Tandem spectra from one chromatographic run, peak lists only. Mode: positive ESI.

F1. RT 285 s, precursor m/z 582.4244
524.371|26; 184.073|100; 125.000|5; 86.097|10.

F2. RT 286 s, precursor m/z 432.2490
432.249|100; 415.253|3; 397.277|3; 396.272|51; 238.999|2; 237.082|6; 195.036|8; 133.086|3; 116.968|11; 89.060|5.

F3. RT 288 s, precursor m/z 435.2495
435.250|92; 398.278|17; 397.275|42; 396.272|100; 149.023|8.

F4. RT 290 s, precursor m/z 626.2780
432.249|27; 396.272|11; 238.999|10; 217.018|100.

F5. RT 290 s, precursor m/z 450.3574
450.358|5; 391.283|16; 377.093|8; 321.030|6; 167.034|4; 149.023|24; 71.086|8; 60.082|100; 59.061|21; 57.071|5.

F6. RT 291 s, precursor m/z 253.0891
195.036|47; 168.984|16; 132.963|6; 126.937|4; 116.968|43; 108.927|25; 59.061|100.

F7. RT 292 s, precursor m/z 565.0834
547.334|5; 371.054|57; 329.007|9; 268.949|7; 195.036|100; 133.086|8; 118.984|5; 116.968|55; 104.107|5; 100.112|4; 89.060|17.

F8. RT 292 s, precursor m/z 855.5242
662.303|25; 661.302|100; 446.263|27; 432.248|12; 410.286|6; 217.017|21; 170.042|5; 104.107|4; 92.023|11.

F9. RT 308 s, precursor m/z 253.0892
195.036|37; 168.984|17; 132.963|6; 116.968|43; 108.927|20; 59.061|100.

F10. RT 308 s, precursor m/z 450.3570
149.023|20; 92.020|6; 71.086|4; 60.082|100; 59.061|14; 57.071|5.

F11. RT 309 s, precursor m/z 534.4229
298.347|41; 237.083|98; 195.036|100; 152.989|4; 134.979|10; 116.968|84.

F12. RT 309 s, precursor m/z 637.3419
637.342|100; 581.280|19; 525.221|7; 353.187|59; 337.022|5; 297.125|17; 241.062|21; 173.036|4; 165.031|98; 147.117|12; 143.085|10; 57.071|13.

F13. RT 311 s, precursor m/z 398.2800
398.281|38; 363.306|9; 362.303|100; 115.076|10; 92.023|6.

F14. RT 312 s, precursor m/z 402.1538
402.153|18; 375.151|13; 374.147|100; 359.136|6; 267.072|6; 257.089|6; 241.094|17; 229.095|11; 212.068|13; 200.068|11; 188.068|6; 173.021|15; 70.053|17; 69.046|6.

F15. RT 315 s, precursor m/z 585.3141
300.142|5; 299.139|62; 195.036|100; 116.968|71.

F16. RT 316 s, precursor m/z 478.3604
284.331|25; 195.036|100; 116.968|74.

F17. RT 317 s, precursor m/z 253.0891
195.036|45; 168.984|18; 132.963|7; 126.937|5; 116.968|42; 108.927|26; 92.022|4; 59.061|100.

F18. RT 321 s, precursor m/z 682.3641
682.360|6; 638.310|13; 637.305|100; 581.243|13; 449.149|20; 92.022|9; 83.050|12.

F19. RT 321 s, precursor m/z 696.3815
638.307|6; 637.305|48; 581.243|5; 449.148|6; 270.315|4; 89.060|4; 60.082|51; 59.061|100.

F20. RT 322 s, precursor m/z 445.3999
410.288|21; 60.082|91; 60.056|9; 59.061|100.

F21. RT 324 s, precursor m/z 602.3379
408.307|13; 406.292|10; 362.302|15; 266.173|42; 250.178|100; 222.181|13; 221.175|89; 220.167|10; 217.018|94; 206.152|9; 178.120|12; 150.089|12; 94.027|23; 81.019|72.

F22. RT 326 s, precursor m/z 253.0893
195.036|44; 168.984|8; 116.968|40; 108.927|12; 59.061|100.

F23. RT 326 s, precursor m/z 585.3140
300.140|4; 299.139|40; 195.036|100; 116.968|66.

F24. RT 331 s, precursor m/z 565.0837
371.054|71; 329.007|9; 310.996|5; 268.950|5; 195.036|100; 118.984|4; 116.968|62; 89.060|9.

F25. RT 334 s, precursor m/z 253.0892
195.036|49; 168.984|17; 132.963|8; 116.968|50; 108.927|24; 59.061|100.

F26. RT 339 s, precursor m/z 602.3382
362.302|5; 266.172|11; 250.177|40; 221.175|56; 220.167|5; 217.018|100; 184.073|14; 178.120|5; 164.105|4; 104.107|16; 94.027|15; 92.021|5; 81.019|44.

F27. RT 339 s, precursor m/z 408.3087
362.303|9; 266.173|21; 250.178|84; 221.175|77; 220.167|7; 206.152|13; 192.136|9; 178.120|15; 164.105|9; 150.089|13; 136.073|9; 108.042|10; 94.027|43; 81.019|100.

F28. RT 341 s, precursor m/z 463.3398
463.335|100; 423.270|5; 303.230|23; 183.099|73; 159.028|20; 92.020|4; 59.061|8.

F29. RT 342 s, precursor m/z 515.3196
457.268|10; 235.078|36; 195.036|100; 134.979|4; 116.968|49; 71.086|6; 59.061|13.

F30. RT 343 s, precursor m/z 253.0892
195.036|42; 116.968|38; 108.927|4; 59.061|100.

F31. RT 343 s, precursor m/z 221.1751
192.136|6; 178.121|13; 164.104|9; 150.089|10; 136.073|9; 122.058|7; 118.984|12; 116.986|10; 108.042|11; 98.976|21; 95.035|8; 94.027|63; 90.977|7; 81.019|100.

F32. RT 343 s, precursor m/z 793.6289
408.307|17; 266.173|24; 250.178|79; 222.181|8; 221.175|100; 220.167|8; 192.136|7; 184.073|27; 178.121|12; 164.104|8; 108.042|13; 94.027|28; 92.020|12; 81.019|73.

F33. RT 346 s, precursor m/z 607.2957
413.266|54; 217.018|100; 92.022|7; 89.060|6; 59.061|14.

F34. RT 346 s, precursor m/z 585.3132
299.139|17; 195.036|100; 116.968|73; 104.108|5; 59.061|7.

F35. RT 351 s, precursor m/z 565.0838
371.054|66; 329.007|8; 310.997|6; 268.949|8; 195.036|100; 116.968|59; 89.060|8.

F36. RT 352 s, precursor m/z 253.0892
195.036|48; 168.984|17; 150.956|4; 132.963|9; 126.937|4; 116.968|47; 108.927|26; 59.061|100.

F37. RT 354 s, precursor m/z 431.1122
237.083|67; 195.036|94; 134.979|7; 116.968|100; 92.020|5; 60.082|7.

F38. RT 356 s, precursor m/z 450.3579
149.023|19; 71.086|6; 60.082|100; 59.061|16.

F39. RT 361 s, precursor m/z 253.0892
195.036|43; 168.984|17; 132.963|8; 126.937|5; 116.968|45; 108.927|28; 59.061|100.

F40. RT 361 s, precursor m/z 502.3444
502.345|13; 458.290|8; 457.287|72; 402.228|9; 401.224|100; 345.161|43; 289.099|17; 177.091|8; 133.065|6; 57.071|5.

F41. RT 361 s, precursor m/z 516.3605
516.358|11; 458.290|8; 457.287|66; 402.228|10; 401.224|92; 345.161|39; 289.098|17; 60.082|35; 59.061|100; 57.071|5.

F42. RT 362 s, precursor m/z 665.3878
665.383|100; 496.268|7; 471.342|21; 470.332|7; 413.361|5; 367.339|5; 219.173|7; 217.017|30; 195.036|19; 116.968|8; 100.113|5; 73.029|5; 69.884|4; 59.061|4.

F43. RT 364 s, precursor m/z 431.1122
237.083|83; 195.036|85; 134.979|8; 116.968|100; 92.022|8.

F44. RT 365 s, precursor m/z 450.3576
170.093|4; 149.023|21; 110.071|7; 71.086|5; 60.082|100; 59.061|18.

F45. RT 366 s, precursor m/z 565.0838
371.054|60; 329.008|9; 310.996|5; 268.950|7; 195.036|100; 118.984|4; 116.968|59; 89.060|7.

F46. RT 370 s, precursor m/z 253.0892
195.036|42; 168.984|16; 132.963|8; 116.968|45; 108.927|25; 59.061|100.

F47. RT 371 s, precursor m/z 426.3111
426.310|40; 391.338|17; 390.334|100; 376.317|4; 217.019|5; 92.021|6.

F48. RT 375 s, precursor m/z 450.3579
149.023|21; 71.086|7; 60.082|100; 59.061|20.

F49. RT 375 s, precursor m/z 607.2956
590.389|26; 589.395|23; 413.266|56; 328.160|43; 327.166|17; 326.164|22; 301.142|5; 217.018|100; 95.086|4; 89.060|7; 57.071|6.

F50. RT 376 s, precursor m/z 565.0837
371.054|69; 329.007|9; 310.996|6; 268.950|7; 195.036|100; 116.968|63; 89.060|9.

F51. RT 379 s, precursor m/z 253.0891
195.036|49; 168.984|20; 132.963|7; 126.938|6; 116.968|44; 108.927|30; 59.061|100.

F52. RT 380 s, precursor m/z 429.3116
429.312|25; 392.341|16; 391.338|56; 390.334|100; 376.318|9; 165.091|12; 90.056|6.

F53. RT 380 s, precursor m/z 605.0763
411.047|10; 217.018|100; 184.074|10.

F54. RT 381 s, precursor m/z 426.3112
426.311|44; 391.337|11; 390.334|100; 376.319|7.

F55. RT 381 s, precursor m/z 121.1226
93.070|37; 93.045|41; 65.039|34; 60.053|37; 60.045|87; 59.050|86; 53.003|100.

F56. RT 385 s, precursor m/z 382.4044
382.403|87; 354.373|8; 325.365|10; 324.362|89; 58.066|100.

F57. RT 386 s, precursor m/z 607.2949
414.273|5; 413.266|52; 301.140|7; 218.021|12; 217.018|100; 142.939|5; 89.060|13.

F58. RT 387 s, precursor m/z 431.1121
237.083|93; 195.036|92; 174.149|10; 134.979|11; 116.968|100; 92.024|4; 60.082|4.

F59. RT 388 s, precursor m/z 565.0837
371.054|60; 329.007|9; 310.997|7; 268.949|7; 195.036|100; 116.968|63; 89.060|9.

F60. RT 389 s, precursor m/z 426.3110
426.312|52; 391.337|11; 390.334|100.

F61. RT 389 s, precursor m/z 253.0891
195.036|45; 168.984|19; 132.963|7; 126.937|5; 116.968|43; 108.927|32; 59.061|100.

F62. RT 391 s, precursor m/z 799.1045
411.047|28; 217.018|100; 184.074|10.

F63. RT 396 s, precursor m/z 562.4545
368.424|5; 326.378|30; 237.083|91; 195.036|92; 134.979|9; 116.968|100.

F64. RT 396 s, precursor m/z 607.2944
414.268|4; 413.266|59; 218.021|11; 217.018|100; 89.060|12.

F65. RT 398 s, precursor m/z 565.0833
371.054|72; 329.007|11; 310.996|7; 268.949|7; 195.036|100; 133.086|4; 116.968|58; 89.060|7.

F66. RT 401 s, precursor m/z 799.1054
411.046|31; 217.018|100; 184.074|13.

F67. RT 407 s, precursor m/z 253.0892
195.036|45; 116.968|40; 108.927|7; 59.061|100.

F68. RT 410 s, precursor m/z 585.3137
361.233|11; 195.036|100; 116.968|71; 59.061|7.

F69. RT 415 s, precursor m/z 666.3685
666.367|23; 622.314|15; 621.310|100; 565.249|6; 509.185|15; 453.123|11; 433.154|10; 335.177|6; 279.115|11; 271.205|7; 244.997|6; 223.052|26; 147.117|11; 57.071|13.

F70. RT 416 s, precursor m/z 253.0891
195.036|43; 168.984|4; 116.968|35; 108.927|7; 59.061|100.

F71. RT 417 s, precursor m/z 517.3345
459.275|10; 237.145|6; 235.079|41; 195.036|100; 134.978|4; 116.968|52; 104.107|7; 59.061|12.

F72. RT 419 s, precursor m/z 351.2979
351.297|54; 324.151|72; 291.265|13; 281.132|14; 191.098|9; 179.098|10; 150.071|13; 133.104|10; 123.024|13; 109.045|8; 105.071|5; 92.021|11; 83.022|100; 62.983|24.

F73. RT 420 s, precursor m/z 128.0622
128.062|30; 92.020|7; 83.086|5; 70.066|100.

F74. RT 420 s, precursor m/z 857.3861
237.083|87; 236.167|6; 195.036|97; 184.074|7; 134.979|10; 116.968|100; 104.071|5.

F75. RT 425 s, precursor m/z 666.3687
666.366|22; 622.312|13; 621.310|100; 565.252|7; 509.186|19; 453.119|7; 433.153|12; 279.114|11; 271.206|7; 223.052|22; 147.117|11; 92.021|6; 83.050|5; 57.071|13.

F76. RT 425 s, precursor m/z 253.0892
195.036|47; 168.984|15; 132.963|8; 126.937|5; 116.968|44; 108.927|24; 59.061|100.

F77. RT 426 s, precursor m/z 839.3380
646.310|12; 645.308|100; 353.188|4; 217.018|35; 165.031|7.

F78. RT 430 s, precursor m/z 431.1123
237.083|67; 195.036|100; 134.978|7; 116.968|76; 92.022|8; 60.082|47.

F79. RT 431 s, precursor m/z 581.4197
565.398|13; 564.393|100; 326.164|29; 243.090|11; 242.106|13; 159.032|5; 60.082|9; 59.061|8; 57.071|7.

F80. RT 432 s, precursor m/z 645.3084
645.307|100; 229.761|2; 202.182|2; 195.038|2; 184.074|12; 165.032|11; 116.968|2; 92.020|3; 59.061|2.

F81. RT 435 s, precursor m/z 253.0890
195.036|41; 168.984|20; 132.963|6; 116.968|45; 108.927|26; 59.061|100.

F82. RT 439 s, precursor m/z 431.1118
237.083|68; 195.036|92; 134.979|9; 116.968|100; 85.065|5; 60.081|5.

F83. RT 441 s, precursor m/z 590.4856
397.459|12; 396.456|100; 180.102|10; 120.081|26.

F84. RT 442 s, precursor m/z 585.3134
195.036|100; 140.143|5; 116.968|63; 58.066|8.

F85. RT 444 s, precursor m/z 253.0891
195.036|45; 168.984|19; 132.963|8; 116.968|45; 108.927|26; 59.061|100.

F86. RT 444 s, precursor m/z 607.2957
590.408|85; 506.348|11; 413.266|56; 326.163|60; 243.090|11; 242.105|10; 218.021|13; 217.018|100; 195.036|16; 116.968|6; 89.060|12; 57.071|6.

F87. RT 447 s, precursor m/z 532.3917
532.390|9; 474.321|5; 473.318|50; 417.255|30; 362.196|6; 361.192|72; 305.130|38; 249.067|21; 60.082|35; 59.061|100; 57.071|4.

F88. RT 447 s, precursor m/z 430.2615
430.261|46; 394.284|7; 359.311|8; 358.308|100; 237.083|30; 195.036|33; 116.968|33; 92.023|6; 60.082|5.

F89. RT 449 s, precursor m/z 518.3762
518.376|10; 474.321|8; 473.318|75; 417.255|38; 362.196|7; 361.192|100; 305.130|51; 249.067|27; 57.071|5.

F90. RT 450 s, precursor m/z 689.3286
496.303|14; 495.300|100; 217.018|45; 198.186|7; 156.138|11; 98.097|10; 55.034|4.

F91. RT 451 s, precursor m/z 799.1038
411.048|29; 326.378|5; 217.018|100; 184.073|13.

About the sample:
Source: Homo sapiens
Acquired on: Q-Exactive MS
Study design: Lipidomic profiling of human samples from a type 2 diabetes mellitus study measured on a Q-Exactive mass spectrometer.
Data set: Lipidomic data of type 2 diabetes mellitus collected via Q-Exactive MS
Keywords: metabolomics
Accession: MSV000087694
